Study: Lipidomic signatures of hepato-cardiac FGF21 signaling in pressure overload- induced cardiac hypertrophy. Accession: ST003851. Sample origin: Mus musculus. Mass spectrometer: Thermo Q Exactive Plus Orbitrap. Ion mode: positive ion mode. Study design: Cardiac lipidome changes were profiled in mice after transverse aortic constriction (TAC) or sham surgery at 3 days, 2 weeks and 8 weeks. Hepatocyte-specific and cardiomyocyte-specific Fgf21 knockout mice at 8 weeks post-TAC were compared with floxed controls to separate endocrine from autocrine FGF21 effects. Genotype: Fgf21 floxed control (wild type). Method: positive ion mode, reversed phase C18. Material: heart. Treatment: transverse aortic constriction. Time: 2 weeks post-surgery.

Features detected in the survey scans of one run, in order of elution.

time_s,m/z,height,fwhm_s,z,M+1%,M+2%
932,928.8074,7.3e5,8,-,-,-
932,1054.8782,5.7e5,21,1,88,-
932,754.6914,2.1e5,10,-,-,-
932,589.5188,2.0e5,8,-,-,-
932,742.5378,1.7e5,119,-,-,-
932,358.3670,1.5e5,29,-,-,-
934,910.7835,1.7e6,6,1,86,-
934,1485.0495,6.9e5,14,1,94,49
934,1460.0383,2.4e5,12,-,-,-
934,416.2640,2.0e5,207,-,-,-
936,952.8054,1.2e6,16,-,-,-
936,880.7472,9.3e5,6,1,43,-
936,597.4872,4.5e5,6,-,-,-
936,474.2849,2.9e5,236,-,-,-
936,780.7064,2.7e5,10,-,-,-
936,420.2582,1.2e5,16,-,-,-
938,806.7234,1.9e6,8,1,53,-
938,925.7245,1.5e6,8,1,69,-
938,988.8060,1.2e6,23,1,68,-
938,1002.8469,1.1e6,10,1,82,68
938,951.7403,1.1e6,8,-,-,-
938,1056.8342,1.0e6,10,1,64,24
938,1016.8346,9.8e5,20,1,71,-
938,1030.8497,5.4e5,20,1,67,-
938,1228.9236,5.3e5,8,1,86,-
938,570.4575,1.5e5,21,-,-,-
940,1421.0196,1.6e6,11,1,76,-
940,972.7745,1.1e6,17,1,64,-
940,1056.8939,5.4e5,14,1,67,-
940,1042.8784,4.9e5,11,1,73,-
940,503.3190,2.3e5,79,-,-,-
940,502.3364,1.2e5,13,-,-,-
942,1457.0266,1.9e6,8,1,49,19
942,1483.0421,1.4e6,11,1,54,-
942,630.5533,1.3e6,11,-,-,-
942,1403.9941,1.0e6,8,1,89,-
942,515.4235,2.3e5,12,-,-,-
942,652.6710,1.8e5,54,-,-,-
944,964.8076,1.9e6,8,1,73,-
944,992.8351,1.4e6,21,1,61,-
944,1024.8313,8.0e5,11,1,71,-
944,1018.8515,5.7e5,6,1,66,96
944,390.2840,2.0e5,33,-,-,-
944,225.2087,1.9e5,17,-,-,-
944,978.8190,1.9e5,17,-,-,-
944,450.3054,1.7e5,17,-,-,-
944,348.3252,1.6e5,27,-,-,-
944,228.1953,1.4e5,8,-,-,-
944,152.0703,1.3e5,21,-,-,-
946,960.8003,1.3e6,6,-,-,-
946,934.7605,4.8e5,6,1,90,-
946,998.7876,3.4e5,23,-,-,-
946,692.5223,1.7e5,73,-,-,-
946,180.1379,1.4e5,31,-,-,-
946,208.1328,1.3e5,17,-,-,-
948,903.8191,1.4e6,8,-,-,-
948,930.8215,1.3e6,8,1,64,-
948,573.4869,7.9e5,12,-,-,-
948,364.2323,1.8e5,205,-,-,-
948,179.1063,1.6e5,113,-,-,-
948,458.3104,1.3e5,19,-,-,-
950,939.7891,9.5e5,10,-,-,-
950,229.2269,4.0e5,12,-,-,-
950,195.1222,3.3e5,16,-,-,-
950,275.2767,2.7e5,55,-,-,-
950,320.2059,2.0e5,27,-,-,-
950,546.3992,1.9e5,23,-,-,-
950,1471.9608,1.9e5,27,-,-,-
950,330.2266,1.8e5,25,-,-,-
950,343.2945,1.7e5,14,-,-,-
950,436.2898,1.6e5,37,-,-,-
950,506.3317,1.6e5,29,-,-,-
950,446.2739,1.4e5,23,-,-,-
950,267.1588,1.3e5,188,-,-,-
952,651.5341,1.2e6,8,-,-,-
952,903.7181,8.2e5,8,-,-,-
952,919.7134,8.1e5,8,-,-,-
952,954.8205,7.9e5,14,1,90,-
952,239.1484,3.1e5,93,-,-,-
952,302.3045,3.0e5,45,-,-,-
952,1435.0332,2.2e5,10,-,-,-
952,394.3520,2.1e5,66,-,-,-
952,362.2166,2.0e5,206,-,-,-
952,565.5659,2.0e5,45,-,-,-
952,1000.8034,1.9e5,12,-,-,-
952,550.6278,1.3e5,23,-,-,-
954,927.7405,1.7e6,8,1,67,-
954,1423.0348,1.1e6,10,1,92,51
954,1406.0079,1.0e6,8,1,80,-
954,782.7234,7.3e5,12,-,-,-
954,1433.0271,4.2e5,8,-,-,-
954,1428.9942,3.3e5,8,-,-,-
954,396.3316,2.6e5,236,-,-,-
956,808.7391,1.7e6,8,1,50,-
956,974.7905,1.6e6,8,1,66,-
956,953.7557,1.1e6,6,1,71,-
956,1044.8940,7.9e5,16,1,81,-
956,1058.9098,7.3e5,10,1,77,-
956,1450.0525,5.1e5,8,-,-,-
956,360.2382,3.2e5,219,-,-,-
